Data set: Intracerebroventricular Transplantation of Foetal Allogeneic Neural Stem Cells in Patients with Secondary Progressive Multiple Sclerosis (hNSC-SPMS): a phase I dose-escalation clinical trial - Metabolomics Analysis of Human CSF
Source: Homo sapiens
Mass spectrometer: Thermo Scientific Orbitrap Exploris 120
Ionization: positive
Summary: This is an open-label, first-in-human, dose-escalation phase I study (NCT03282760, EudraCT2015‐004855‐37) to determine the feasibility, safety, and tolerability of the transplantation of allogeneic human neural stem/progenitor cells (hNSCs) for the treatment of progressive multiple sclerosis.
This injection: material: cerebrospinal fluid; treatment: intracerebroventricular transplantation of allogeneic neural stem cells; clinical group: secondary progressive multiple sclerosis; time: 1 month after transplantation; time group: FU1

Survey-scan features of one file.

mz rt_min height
193.131 0.64 8.8e4
767.842 0.64 8.4e5
633.151 0.64 8.4e5
699.855 0.64 8.2e5
733.848 0.64 8.0e5
907.328 0.64 7.6e5
835.830 0.64 6.9e5
801.836 0.64 6.7e5
726.362 0.64 6.7e5
869.823 0.64 6.5e5
862.336 0.64 6.2e5
828.343 0.64 6.0e5
914.813 0.64 5.9e5
692.368 0.64 5.9e5
941.322 0.64 5.6e5
794.349 0.64 5.4e5
191.077 0.64 5.4e5
631.868 0.64 4.8e5
903.817 0.64 4.7e5
293.209 0.64 4.6e5
948.807 0.64 4.4e5
185.042 0.64 3.8e5
365.194 0.64 3.8e5
169.095 0.64 3.4e5
900.809 0.64 3.1e5
937.810 0.64 2.9e5
327.052 0.64 2.8e5
964.818 0.64 2.4e5
741.835 0.64 2.2e5
337.075 0.64 2.1e5
836.330 0.64 2.1e5
383.204 0.64 1.8e5
531.014 0.64 1.7e5
707.842 0.64 1.6e5
463.027 0.64 1.5e5
599.002 0.64 1.3e5
541.121 0.64 1.2e5
304.895 0.64 1.1e5
734.977 0.64 9.5e4
305.245 0.64 8.3e4
310.913 0.65 8.2e5
665.861 0.65 8.2e5
628.859 0.65 8.1e5
582.863 0.65 7.9e5
880.819 0.65 7.6e5
642.863 0.65 7.5e5
560.872 0.65 7.4e5
718.838 0.65 7.2e5
696.846 0.65 7.1e5
601.384 0.65 7.0e5
270.978 0.65 6.1e5
786.825 0.65 5.9e5
764.834 0.65 5.6e5
854.812 0.65 5.4e5
174.938 0.65 5.4e5
832.821 0.65 4.5e5
745.346 0.65 4.3e5
608.869 0.65 3.9e5
700.356 0.65 3.0e5
707.169 0.65 2.9e5
597.874 0.65 2.8e5
881.320 0.65 2.7e5
381.298 0.65 2.7e5
711.352 0.65 2.5e5
847.328 0.65 2.1e5
406.952 0.65 1.6e5
542.928 0.65 1.3e5
467.102 0.65 1.2e5
474.940 0.65 1.1e5
106.951 0.65 3.8e5
152.947 0.65 3.0e5
709.167 0.65 1.3e5
501.086 0.65 1.1e5
277.214 0.65 1.0e5
135.003 0.66 8.4e5
561.128 0.66 5.3e5
635.147 0.66 3.5e5
287.070 0.66 2.6e5
200.041 0.66 2.3e5
321.240 0.66 2.1e5
427.221 0.66 1.8e5
183.110 0.66 1.7e5
150.932 0.66 5.0e5
441.189 0.66 3.8e5
575.106 0.66 1.8e5
649.125 0.66 1.4e5
224.865 0.66 8.1e5
340.782 0.66 6.4e5
708.170 0.66 1.8e5
98.919 0.67 6.4e5
400.738 0.67 5.9e5
396.744 0.67 5.3e5
142.901 0.67 4.4e5
214.836 0.67 3.6e5
374.945 0.67 2.2e5
150.014 0.67 1.1e5
424.872 0.67 8.2e5
386.715 0.67 7.8e5
270.798 0.67 7.3e5
482.831 0.67 7.0e5
